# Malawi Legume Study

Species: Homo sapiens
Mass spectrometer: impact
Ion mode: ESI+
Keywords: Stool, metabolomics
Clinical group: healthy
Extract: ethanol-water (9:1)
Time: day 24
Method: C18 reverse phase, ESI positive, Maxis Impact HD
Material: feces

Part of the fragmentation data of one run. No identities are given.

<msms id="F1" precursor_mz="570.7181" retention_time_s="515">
<mz>81.0314 117.0902 158.9606 184.9797 200.9493 229.1479 244.1683 282.2825 308.9992 311.2905 336.9196 387.2394 395.9411 418.8315 427.3099 428.3248 436.9780 501.8006 557.5731 568.3019 568.5653 570.7213</mz>
<intensity>0.244 0.271 0.088 0.082 0.103 0.096 0.088 0.146 0.101 0.077 0.101 0.082 0.088 0.074 0.098 0.117 0.074 0.080 0.077 0.146 0.106 1.000</intensity>
</msms>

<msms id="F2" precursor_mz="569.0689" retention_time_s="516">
<mz>109.1013 117.0942 175.1359 186.1236 190.0200 215.1341 220.0291 226.9469 233.1736 244.1717 282.2784 284.9628 310.3073 311.3170 342.7756 362.9339 388.8358 388.9721 427.3347 430.9037 431.8889 453.8823</mz>
<intensity>0.428 1.000 0.364 0.416 0.338 0.428 0.364 0.624 0.442 0.442 0.428 0.480 0.870 0.506 0.403 0.403 0.416 0.377 0.403 0.520 0.377 0.351</intensity>
</msms>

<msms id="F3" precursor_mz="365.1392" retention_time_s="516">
<mz>82.9477 90.9770 150.0637 152.0006 158.9688 161.1282 163.1496 169.0261 169.9941 170.0267 181.0843 184.8905 218.1310 226.9411 227.9555 256.2685 281.1058 291.2094 294.1457 320.8490 321.0924 365.1359</mz>
<intensity>0.051 0.138 0.033 0.051 0.067 0.039 0.057 0.059 0.047 0.035 0.033 0.083 0.035 0.061 0.039 0.055 0.039 0.047 0.043 0.039 0.037 1.000</intensity>
</msms>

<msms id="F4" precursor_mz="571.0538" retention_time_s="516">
<mz>81.0305 117.0921 163.9980 179.0974 215.1493 244.1665 258.9028 268.7830 291.6873 300.2925 304.8290 331.2167 337.0000 401.0145 401.1978 408.9490 409.2639 532.7667 549.3410 568.5502 569.1667 571.0550</mz>
<intensity>0.073 0.106 0.042 0.048 0.067 0.052 0.054 0.063 0.051 0.048 0.042 0.043 0.048 0.049 0.045 0.049 0.079 0.054 0.042 0.051 0.066 1.000</intensity>
</msms>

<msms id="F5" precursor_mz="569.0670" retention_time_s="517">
<mz>87.0391 96.9230 99.0801 117.0923 175.1365 182.8959 184.8925 186.1168 215.1441 244.1683 282.2786 298.2777 302.7216 305.8757 317.8795 331.1840 338.1198 353.8005 389.2479 442.8298 467.0021 524.3427</mz>
<intensity>0.246 0.229 0.271 1.000 0.549 0.254 0.229 0.524 0.410 0.238 0.746 0.229 0.238 0.271 0.229 0.238 0.287 0.246 0.361 0.328 0.312 0.336</intensity>
</msms>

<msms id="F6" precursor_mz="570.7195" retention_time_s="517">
<mz>81.0313 117.0888 162.9100 184.8851 186.1242 190.0214 206.1286 215.1002 215.1442 216.1464 233.1735 284.2856 291.2239 331.2185 334.2275 337.7821 347.6909 353.8003 424.7263 560.0119 568.5576 570.7214</mz>
<intensity>0.096 0.078 0.082 0.034 0.138 0.050 0.036 0.035 0.061 0.041 0.037 0.045 0.049 0.040 0.034 0.037 0.035 0.034 0.038 0.037 0.063 1.000</intensity>
</msms>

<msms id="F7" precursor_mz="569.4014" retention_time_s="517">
<mz>81.0308 117.0924 128.9587 168.0420 175.1335 186.1240 215.1420 233.1817 234.1758 244.1674 271.1499 283.2907 291.2210 300.2884 337.1064 390.2538 447.2978 487.3396 526.4089 545.3994 566.5748 567.3183</mz>
<intensity>0.763 0.652 0.313 0.381 0.288 1.000 0.297 0.398 0.407 0.458 0.313 0.568 0.449 0.424 0.432 0.305 0.297 0.415 0.458 0.288 0.331 0.424</intensity>
</msms>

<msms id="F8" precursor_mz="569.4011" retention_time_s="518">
<mz>81.0323 117.0911 125.0348 157.1010 176.1367 186.1245 215.1549 226.9507 228.8091 244.1688 248.1657 267.1801 380.2237 441.2982 545.3585 551.5722 566.5309 566.5614 567.3226</mz>
<intensity>0.907 0.694 0.343 0.389 0.463 1.000 0.621 0.935 0.435 0.509 0.704 0.694 0.370 0.352 0.472 0.389 0.352 0.398 0.343</intensity>
</msms>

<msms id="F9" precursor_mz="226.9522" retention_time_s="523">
<mz>90.9770 116.9720 120.9770 139.9889 151.1441 158.9683 159.9664 167.1149 176.0101 177.9733 182.8956 199.9868 212.0324</mz>
<intensity>1.000 0.162 0.067 0.071 0.074 0.107 0.038 0.093 0.050 0.048 0.060 0.048 0.071</intensity>
</msms>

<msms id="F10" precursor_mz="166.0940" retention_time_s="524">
<mz>84.0449 121.0774 124.0874 125.0778 148.0890 149.0808 150.0693</mz>
<intensity>0.064 0.030 1.000 0.079 0.045 0.038 0.038</intensity>
</msms>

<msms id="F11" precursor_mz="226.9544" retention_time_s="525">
<mz>90.9758 95.0539 133.0870 139.9854 143.9616 158.9646 168.0339 174.1097 199.0949 204.9876 208.0792 210.2201 211.1169</mz>
<intensity>1.000 0.076 0.073 0.048 0.048 0.361 0.055 0.085 0.061 0.112 0.094 0.061 0.073</intensity>
</msms>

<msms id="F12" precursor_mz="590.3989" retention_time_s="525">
<mz>81.0336 117.0901 175.1347 184.8934 186.1263 215.1467 219.0968 226.9423 236.2393 244.1722 248.1562 305.8686 331.2267 492.5823 515.8445 576.5740 587.5484 588.3810 588.4419 588.5574 588.8956 590.3973</mz>
<intensity>0.058 0.035 0.076 0.036 0.112 0.049 0.044 0.060 0.052 0.052 0.036 0.048 0.035 0.041 0.048 0.085 1.000 0.066 0.059 0.410 0.041 0.688</intensity>
</msms>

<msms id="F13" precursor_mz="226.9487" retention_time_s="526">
<mz>80.9440 90.9766 145.9528 158.9670 160.0721 165.0859 171.0977 184.9868 188.1286</mz>
<intensity>0.071 1.000 0.054 0.201 0.058 0.095 0.065 0.133 0.088</intensity>
</msms>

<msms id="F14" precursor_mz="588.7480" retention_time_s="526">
<mz>117.0908 146.1128 157.1031 175.1325 186.1228 215.1511 226.9491 230.8779 267.1555 309.1542 329.1969 353.7942 392.9410 409.2726 494.9204</mz>
<intensity>1.000 0.532 0.919 0.661 0.903 0.855 0.758 0.532 0.774 0.532 0.516 0.500 0.613 0.806 0.871</intensity>
</msms>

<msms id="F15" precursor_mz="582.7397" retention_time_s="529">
<mz>81.0311 87.0437 88.0498 117.0896 147.0106 175.1332 190.8997 215.1421 233.1693 244.1672 248.1638 258.1572 273.1906 273.7086 342.1879 389.2428 415.0779 417.2454 437.2000 538.2483 564.5969 579.9055</mz>
<intensity>1.000 0.351 0.254 0.791 0.276 0.619 0.440 0.395 0.619 0.560 0.313 0.545 0.619 0.298 0.284 0.291 0.313 0.254 0.366 0.276 0.284 0.381</intensity>
</msms>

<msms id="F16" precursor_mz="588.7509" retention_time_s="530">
<mz>81.0301 99.0792 117.0915 118.0959 175.1332 186.1262 206.1363 215.1473 247.8326 248.1630 273.1844 291.2110 302.2083 313.1994 331.2179 344.9058 351.2149 429.2792 467.3056 583.4082 585.5380</mz>
<intensity>0.361 0.161 1.000 0.115 0.372 0.509 0.117 0.313 0.251 0.123 0.295 0.112 0.132 0.187 0.141 0.115 0.108 0.150 0.117 0.194 0.145</intensity>
</msms>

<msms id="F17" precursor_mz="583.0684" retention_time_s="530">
<mz>88.0478 117.0925 175.1306 179.0319 184.8899 185.1109 259.9879 273.1827 280.2617 291.0392 294.2070 303.2077 316.2084 337.1016 376.2628 409.2689 437.1969 445.2763 455.8201 579.8879 581.2784 581.5396</mz>
<intensity>0.298 1.000 0.418 0.241 0.603 0.213 0.241 0.589 0.305 0.369 0.291 0.227 0.220 0.262 0.213 0.248 0.291 0.284 0.262 0.234 0.255 0.248</intensity>
</msms>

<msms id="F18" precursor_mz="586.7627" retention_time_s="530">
<mz>81.0322 99.0789 117.0901 157.1082 157.1226 184.8907 186.1259 215.1468 233.1774 244.1682 247.8388 256.0994 273.1831 292.8605 302.2092 583.3607 584.3989 584.8384</mz>
<intensity>0.421 0.291 1.000 0.187 0.245 0.180 0.845 0.313 0.263 0.446 0.187 0.166 0.198 0.151 0.432 0.151 0.176 0.191</intensity>
</msms>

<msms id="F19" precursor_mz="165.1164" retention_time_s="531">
<mz>83.0605 96.0814 107.0611 123.0788 124.0868 125.0857 135.0898 137.0702 145.9649 148.0872 150.0920 161.9127 161.9772</mz>
<intensity>0.089 0.038 0.071 0.052 1.000 0.093 0.039 0.048 0.047 0.290 0.041 0.051 0.032</intensity>
</msms>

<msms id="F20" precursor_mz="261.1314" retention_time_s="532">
<mz>90.9723 102.0677 109.0992 126.0256 148.0594 185.0967 192.0014 201.1124 202.1051 204.1514 207.1228 215.0645 261.1293</mz>
<intensity>0.127 0.083 0.062 0.132 0.059 0.067 0.044 0.047 0.072 0.052 0.085 0.047 1.000</intensity>
</msms>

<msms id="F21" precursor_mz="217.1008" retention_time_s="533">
<mz>80.9475 82.9441 90.9682 94.0374 141.0729 190.0968 198.1893</mz>
<intensity>0.741 1.000 0.463 0.315 0.593 0.296 0.389</intensity>
</msms>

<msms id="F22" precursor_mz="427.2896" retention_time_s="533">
<mz>83.0494 90.9770 123.0459 124.0742 158.9642 165.0488 168.0459 169.0338 179.1033 184.8564 193.0958 205.0902 226.9511 236.1022 293.1795 302.8177 380.1913 425.1133 425.1542 425.2232 425.2794 425.3547</mz>
<intensity>0.233 1.000 0.224 0.327 0.353 0.241 0.207 0.207 0.181 0.276 0.353 0.310 0.508 0.198 0.190 0.250 0.276 0.207 0.198 0.327 0.250 0.233</intensity>
</msms>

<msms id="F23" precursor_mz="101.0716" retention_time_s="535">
<mz>83.0862 101.0711</mz>
<intensity>0.035 1.000</intensity>
</msms>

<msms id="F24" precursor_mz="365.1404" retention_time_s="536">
<mz>90.9758 111.1158 121.0729 149.0571 152.0074 158.9651 181.0840 184.8886 187.1492 202.9030 226.9526 227.9569 229.1579 230.9818 231.0560 244.1010 250.8794 252.8785 274.0700 282.0994 363.1769 365.1364</mz>
<intensity>0.089 0.023 0.021 0.021 0.022 0.118 0.019 0.096 0.023 0.020 0.109 0.023 0.023 0.027 0.021 0.021 0.023 0.029 0.023 0.024 0.051 1.000</intensity>
</msms>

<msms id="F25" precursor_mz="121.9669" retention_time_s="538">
<mz>83.0609 107.0476 108.0722 121.9660</mz>
<intensity>0.150 0.085 0.085 1.000</intensity>
</msms>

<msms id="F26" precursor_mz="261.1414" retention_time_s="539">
<mz>90.9771 102.0748 122.0497 126.0288 127.0268 176.1134 188.1185 191.9049 195.9483 201.0902 203.1021 218.1399 221.1012 251.9058 254.9012</mz>
<intensity>1.000 0.262 0.312 0.325 0.225 0.325 0.600 0.262 0.262 0.312 0.300 0.237 0.262 0.237 0.300</intensity>
</msms>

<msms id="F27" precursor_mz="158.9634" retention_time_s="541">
<mz>90.9771 101.0603 102.0929 115.9733 133.0747 135.9821 158.9645</mz>
<intensity>1.000 0.038 0.038 0.066 0.048 0.032 0.078</intensity>
</msms>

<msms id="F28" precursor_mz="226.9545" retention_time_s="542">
<mz>90.9766 91.9814 115.0557 116.9721 119.9733 135.1203 146.0992 157.9702 158.9641 159.9307 159.9724 202.9737</mz>
<intensity>1.000 0.043 0.039 0.045 0.037 0.039 0.059 0.046 0.364 0.056 0.065 0.033</intensity>
</msms>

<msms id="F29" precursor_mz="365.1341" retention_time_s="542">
<mz>80.9476 90.9830 111.0818 123.0594 150.0772 158.9628 183.0621 184.8935 198.0276 213.0120 226.9629 240.9339 242.0558 243.1023 250.8667 298.9808 331.2049 348.1169 363.1375 363.2024 363.2849 365.1384</mz>
<intensity>0.036 0.068 0.041 0.075 0.041 0.102 0.055 0.134 0.047 0.036 0.098 0.053 0.053 0.060 0.036 0.045 0.062 0.040 0.058 0.066 0.040 1.000</intensity>
</msms>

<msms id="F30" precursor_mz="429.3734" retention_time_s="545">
<mz>83.0851 90.9764 121.1053 124.0720 153.0943 158.9642 165.0910 166.0945 175.1080 179.1142 183.0661 184.8835 215.1464 226.9518 284.8125 299.9886 345.2830 371.2273 411.2673 427.2179 427.3018 429.3785</mz>
<intensity>0.062 0.232 0.059 0.071 0.076 0.133 0.322 0.092 0.064 0.083 0.100 0.081 0.118 0.275 0.064 0.062 0.062 0.071 0.069 0.066 0.875 1.000</intensity>
</msms>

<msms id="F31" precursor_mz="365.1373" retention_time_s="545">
<mz>90.9788 158.9633 162.9963 168.0373 171.1016 184.8912 218.1211 223.0783 226.9518 249.1561 295.8821 299.0894 319.1956 320.8654 362.9841 365.1395</mz>
<intensity>0.096 0.039 0.028 0.063 0.041 0.058 0.042 0.038 0.200 0.073 0.039 0.035 0.029 0.026 0.029 1.000</intensity>
</msms>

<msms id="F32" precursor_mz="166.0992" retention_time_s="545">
<mz>84.0462 85.0417 107.0599 124.0865 125.0850 148.0838 166.0975</mz>
<intensity>0.032 0.046 0.043 0.848 0.157 0.085 1.000</intensity>
</msms>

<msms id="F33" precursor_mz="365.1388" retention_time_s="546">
<mz>80.9513 90.9809 99.0822 158.9556 170.0296 191.0159 201.0206 226.9507 230.0110 252.8782 262.9000 278.0730 291.1514 347.2996 363.0757 363.1765 363.2102 363.2992 365.1405</mz>
<intensity>0.025 0.108 0.032 0.074 0.038 0.035 0.028 0.138 0.025 0.036 0.024 0.029 0.022 0.034 0.035 0.036 0.071 0.046 1.000</intensity>
</msms>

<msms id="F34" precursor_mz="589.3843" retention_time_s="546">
<mz>81.0318 310.3091 587.5493 589.3901</mz>
<intensity>0.037 0.037 1.000 0.087</intensity>
</msms>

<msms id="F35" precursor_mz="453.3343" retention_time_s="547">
<mz>80.9446 123.0844 144.0006 181.0967 187.0352 188.0391 195.9702 205.0350 216.9247 217.0499 226.9426 252.0631 254.0435 269.0536 271.1521 290.9416 290.9852 408.2752 420.9944 451.2091 451.2419 453.3322</mz>
<intensity>0.062 0.043 0.032 0.043 0.426 0.091 0.073 0.032 0.090 0.031 0.059 0.042 0.043 0.031 0.034 0.031 0.034 0.048 0.042 0.055 0.058 1.000</intensity>
</msms>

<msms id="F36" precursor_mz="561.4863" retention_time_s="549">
<mz>123.0460 138.0704 200.9315 226.9501 263.2436 264.2690 282.2547 282.2777 295.9209 310.3134 317.8832 329.2487 345.9742 350.1654 387.2434 429.3367 447.3317 515.3116 558.4218 559.3776 559.5198 561.4810</mz>
<intensity>0.042 0.051 0.039 0.160 0.042 0.077 0.055 0.135 0.043 0.110 0.042 0.042 0.051 0.039 0.047 0.079 0.039 0.094 0.043 0.398 0.351 1.000</intensity>
</msms>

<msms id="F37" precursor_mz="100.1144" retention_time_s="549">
<mz>83.0863 88.0032 100.1135</mz>
<intensity>0.720 0.224 1.000</intensity>
</msms>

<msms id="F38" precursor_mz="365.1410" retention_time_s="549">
<mz>80.9433 82.9445 90.9788 137.0977 158.9631 159.9410 159.9673 167.0755 170.0283 170.1035 184.8861 191.0140 226.9532 227.0236 230.2385 239.1357 252.8757 262.1245 294.9450 320.8625 327.1043 363.2293</mz>
<intensity>0.167 0.149 0.342 0.228 0.562 0.254 0.211 0.184 0.211 0.167 0.290 0.246 1.000 0.219 0.167 0.290 0.465 0.307 0.219 0.456 0.202 0.175</intensity>
</msms>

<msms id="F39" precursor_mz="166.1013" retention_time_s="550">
<mz>83.0596 97.0756 107.0597 124.0872 125.0841 148.0900 149.0837 166.0986</mz>
<intensity>0.044 0.022 0.050 0.729 0.055 0.067 0.053 1.000</intensity>
</msms>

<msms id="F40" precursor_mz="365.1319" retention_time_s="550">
<mz>80.9529 85.0739 90.9764 139.0152 158.9617 169.0030 183.1018 184.8843 185.8866 191.0202 192.0438 213.0912 226.9480 227.9608 248.0841 249.1079 266.7315 278.1212 299.0248 320.8629 363.1751 365.1350</mz>
<intensity>0.035 0.028 0.074 0.027 0.092 0.027 0.025 0.025 0.035 0.027 0.029 0.029 0.118 0.035 0.028 0.029 0.032 0.028 0.028 0.060 0.054 1.000</intensity>
</msms>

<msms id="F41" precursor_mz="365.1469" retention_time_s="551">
<mz>90.9744 152.0088 158.9598 161.1391 179.0924 184.8853 191.0137 193.0196 195.0471 195.9750 200.0726 211.0919 226.9534 238.0195 252.1274 252.8779 259.1424 278.1518 295.8920 307.1461 331.1805 363.0812</mz>
<intensity>0.432 0.341 0.853 0.250 0.307 0.454 0.205 0.307 0.318 0.250 0.239 0.273 1.000 0.216 0.273 0.853 0.239 0.375 0.250 0.387 0.284 0.261</intensity>
</msms>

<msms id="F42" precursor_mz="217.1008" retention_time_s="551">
<mz>80.9501 90.9753 110.0689 136.0871 173.0991 174.0992 177.1128 200.0990</mz>
<intensity>0.902 1.000 0.185 0.174 0.261 0.196 0.283 0.304</intensity>
</msms>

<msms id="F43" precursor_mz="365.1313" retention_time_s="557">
<mz>89.0598 90.9771 148.0074 158.9630 159.9651 163.0793 182.8947 220.9618 226.9483 227.9605 243.1096 247.0952 252.9425 253.8621 264.9744 293.1403 295.8897 297.1000 298.9362 299.0533 363.1675 363.2336</mz>
<intensity>0.151 0.610 0.170 0.390 0.132 0.176 0.195 0.151 1.000 0.120 0.396 0.170 0.138 0.120 0.170 0.270 0.138 0.126 0.151 0.132 0.170 0.264</intensity>
</msms>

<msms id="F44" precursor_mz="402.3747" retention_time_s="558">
<mz>81.0761 133.1013 140.0953 148.1177 161.1346 177.0252 182.9249 197.0840 200.9746 223.0840 233.0257 243.1633 272.2309 295.8916 353.4010 360.2101 361.1801 363.0053 399.3209 400.2158 400.3130 402.3775</mz>
<intensity>0.073 0.073 0.058 0.066 0.058 0.073 0.055 0.055 0.060 0.073 0.108 0.060 0.062 0.060 0.058 0.064 0.062 0.071 0.073 0.062 0.277 1.000</intensity>
</msms>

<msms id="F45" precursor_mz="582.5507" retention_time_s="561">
<mz>109.1027 111.1180 115.1160 130.0990 141.0630 149.1293 153.1304 195.9705 200.1243 247.2476 263.2403 264.2391 283.2625 284.2545 296.7707 311.2988 371.2282 375.8915 386.9795 399.9308 579.4557 580.9186</mz>
<intensity>0.123 0.123 0.115 0.115 0.283 0.115 0.119 0.153 0.199 0.207 0.203 0.188 0.579 0.180 0.123 1.000 0.130 0.142 0.130 0.218 0.138 0.165</intensity>
</msms>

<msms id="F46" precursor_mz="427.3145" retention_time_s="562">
<mz>90.9762 104.0089 158.9608 163.0841 165.1564 183.0646 185.8877 190.0616 190.9043 226.9488 235.1161 237.1134 261.0760 286.1171 357.1331 377.1764 380.4059 387.2177 424.3273 425.2113 425.2791 425.3189</mz>
<intensity>0.873 0.274 0.226 0.206 0.324 0.402 0.265 0.235 0.353 1.000 0.206 0.324 0.186 0.196 0.186 0.176 0.284 0.206 0.314 0.725 0.333 0.176</intensity>
</msms>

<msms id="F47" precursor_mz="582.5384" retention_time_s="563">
<mz>85.0688 109.1066 123.1076 129.0927 168.0352 184.8796 195.9644 219.2081 247.2453 259.1642 265.2532 283.2631 284.2671 305.2502 311.2973 326.8801 366.0504 399.9301 414.2654 563.2296 579.3403 580.3782</mz>
<intensity>0.188 0.172 0.182 0.167 0.156 0.172 0.167 0.188 0.302 0.172 0.406 1.000 0.526 0.188 0.849 0.151 0.161 0.161 0.276 0.156 0.161 0.219</intensity>
</msms>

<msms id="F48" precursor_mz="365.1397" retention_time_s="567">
<mz>79.0201 90.9772 97.0658 115.0772 137.0566 158.9540 160.0851 177.0829 181.0884 184.8910 210.1268 213.0070 226.9478 234.2027 243.1013 305.1279 305.2462 307.1412 322.1442 349.1907 363.1847 365.1357</mz>
<intensity>0.026 0.122 0.022 0.023 0.018 0.059 0.018 0.016 0.021 0.036 0.020 0.019 0.123 0.021 0.018 0.021 0.020 0.016 0.020 0.020 0.032 1.000</intensity>
</msms>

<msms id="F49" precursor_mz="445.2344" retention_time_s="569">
<mz>83.0858 105.0327 106.9460 170.0276 179.0659 182.1227 213.9746 255.1274 270.1350 305.1389 311.1446 319.7470 321.1272 345.1877 389.1719 399.1726 399.2334 400.9303 442.2505 443.2067 443.3369 445.2396</mz>
<intensity>0.037 0.042 0.035 0.034 0.030 0.032 0.028 0.041 0.027 0.027 0.037 0.043 0.027 0.049 0.031 0.027 0.055 0.028 0.037 0.041 0.419 1.000</intensity>
</msms>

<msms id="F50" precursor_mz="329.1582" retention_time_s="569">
<mz>90.9756 96.0880 113.0987 123.0408 149.0586 158.9653 165.1078 172.0756 181.0811 183.0599 195.9691 197.0766 207.1197 237.1031 258.1542 271.1649 272.1094 327.1327 327.3830 329.1567</mz>
<intensity>0.148 0.080 0.066 0.063 0.140 0.115 0.071 0.049 0.049 0.135 0.071 0.099 0.074 0.060 0.063 0.069 0.058 0.058 0.113 1.000</intensity>
</msms>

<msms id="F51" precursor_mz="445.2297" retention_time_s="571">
<mz>82.0731 111.1174 137.0942 158.9618 187.0363 197.0707 232.9612 233.0751 237.1317 269.1302 277.1407 309.0848 371.2192 378.3332 399.2397 404.1433 408.1896 419.1204 442.3129 443.2225 443.2596 443.3375</mz>
<intensity>0.083 0.106 0.173 0.138 0.077 0.074 0.083 0.103 0.115 0.109 0.090 0.083 0.080 0.083 0.125 0.083 0.128 0.122 0.077 0.192 0.128 1.000</intensity>
</msms>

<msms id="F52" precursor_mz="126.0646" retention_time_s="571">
<mz>83.0637 116.9715 124.0875 126.0666</mz>
<intensity>0.046 0.067 0.054 1.000</intensity>
</msms>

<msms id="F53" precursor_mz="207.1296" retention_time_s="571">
<mz>83.0613 111.1155 124.0868 140.9678 148.0853 149.0837 165.1103 166.1114</mz>
<intensity>0.287 0.124 0.287 0.077 0.177 0.191 1.000 0.086</intensity>
</msms>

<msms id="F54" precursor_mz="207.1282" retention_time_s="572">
<mz>83.0643 108.0889 124.0899 124.1095 147.0503 148.0832 165.0866 165.1129 166.1121 168.0648</mz>
<intensity>0.087 0.084 0.152 0.068 0.068 0.097 0.097 1.000 0.162 0.078</intensity>
</msms>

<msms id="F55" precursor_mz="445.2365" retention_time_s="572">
<mz>123.0397 138.0610 140.0662 177.1586 178.8160 179.1012 190.0237 195.9653 208.9568 218.9319 233.0222 245.0324 279.1855 289.1264 379.0634 399.2328 431.9409 443.2304 443.2884 443.3364 443.4466 445.2384</mz>
<intensity>0.080 0.047 0.052 0.057 0.056 0.049 0.047 0.056 0.056 0.057 0.049 0.049 0.061 0.052 0.050 0.116 0.054 0.123 0.135 0.807 0.062 1.000</intensity>
</msms>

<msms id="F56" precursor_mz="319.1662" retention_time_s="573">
<mz>80.9468 87.9747 98.9205 115.9030 184.8877 186.0158 191.0225 195.1051 199.0949 237.1117 252.9687 260.1101 263.0905 284.1453 317.1225 317.1733 319.1644</mz>
<intensity>0.052 0.092 0.058 0.066 0.090 0.081 0.095 0.075 0.075 0.107 0.087 0.058 0.055 0.127 0.145 0.055 1.000</intensity>
</msms>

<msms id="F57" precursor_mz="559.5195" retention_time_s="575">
<mz>117.0891 130.0545 185.0719 193.1608 213.9232 226.9477 243.2865 284.8181 411.2684 436.2885 469.9277 515.3146 520.7823 536.8644 556.2786 556.5467 556.8909 557.2953 557.3627 557.4802 557.5204 559.5192</mz>
<intensity>0.050 0.054 0.056 0.066 0.050 0.098 0.052 0.056 0.080 0.054 0.074 0.100 0.092 0.054 0.062 0.056 0.054 0.096 0.088 0.052 0.070 1.000</intensity>
</msms>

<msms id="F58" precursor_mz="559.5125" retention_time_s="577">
<mz>109.9124 137.1342 147.0132 152.0944 158.1532 158.9668 168.9554 183.0592 210.1201 213.1834 215.1686 226.9491 238.9697 295.0864 317.0806 353.9133 429.3231 503.2968 556.3518 557.3121 557.4487 559.5146</mz>
<intensity>0.072 0.066 0.052 0.058 0.052 0.083 0.064 0.054 0.058 0.062 0.060 0.078 0.054 0.058 0.056 0.060 0.056 0.052 0.062 0.056 0.081 1.000</intensity>
</msms>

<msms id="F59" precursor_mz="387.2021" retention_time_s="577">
<mz>82.9424 140.9627 150.1010 179.0663 182.8935 183.0598 184.8886 191.0161 191.9959 216.9232 226.1155 228.0900 241.0791 272.1441 285.0677 341.1920 342.1964 385.1511 385.2147 385.2559 385.3024 387.2010</mz>
<intensity>0.046 0.066 0.058 0.066 0.048 0.088 0.046 0.072 0.052 0.092 0.050 0.064 0.048 0.054 0.050 0.120 0.058 0.082 0.124 0.292 0.154 1.000</intensity>
</msms>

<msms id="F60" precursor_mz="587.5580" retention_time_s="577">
<mz>80.9491 95.0876 137.0571 141.0931 216.1640 226.9478 250.9608 282.2791 286.9069 293.2346 321.9179 337.1102 338.0087 383.0573 469.2687 494.8981 496.8542 584.3945 585.0726 585.4061 585.4755 587.5498</mz>
<intensity>0.037 0.034 0.038 0.037 0.034 0.076 0.046 0.042 0.034 0.042 0.039 0.086 0.038 0.054 0.037 0.038 0.034 0.067 0.037 0.034 0.056 1.000</intensity>
</msms>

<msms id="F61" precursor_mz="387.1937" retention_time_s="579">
<mz>82.9462 147.0187 177.0961 184.8947 185.0015 190.9109 195.9718 213.9171 215.9045 215.9396 216.9223 252.9690 255.1181 273.0332 277.1552 283.1570 341.1870 385.1535 385.2102 385.2538 385.2845 387.1982</mz>
<intensity>0.138 0.070 0.059 0.053 0.066 0.055 0.077 0.075 0.064 0.083 0.068 0.066 0.094 0.072 0.050 0.081 0.134 0.086 0.116 0.285 0.263 1.000</intensity>
</msms>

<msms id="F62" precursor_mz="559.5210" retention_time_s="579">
<mz>82.0620 99.0814 101.0716 125.0946 135.1203 137.0455 167.0687 182.9146 226.9519 235.9687 264.2652 284.3005 285.1505 292.2750 295.8956 457.2749 490.9533 516.3068 556.3649 557.3847 557.4424 559.5127</mz>
<intensity>0.090 0.084 0.175 0.093 0.081 0.081 0.090 0.090 0.244 0.096 0.084 0.157 0.090 0.084 0.102 0.151 0.166 0.117 0.187 0.087 0.114 1.000</intensity>
</msms>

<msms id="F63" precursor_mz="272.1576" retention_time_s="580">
<mz>80.9477 119.1289 124.0857 135.0026 148.0845 165.0727 189.1144 204.9842 205.0446 217.0977 230.1412 231.1242 232.1245 237.9736 254.2444 255.2536 270.2746</mz>
<intensity>0.094 0.081 0.120 0.103 0.145 0.150 0.128 0.107 0.073 0.111 1.000 0.175 0.090 0.077 0.111 0.077 0.359</intensity>
</msms>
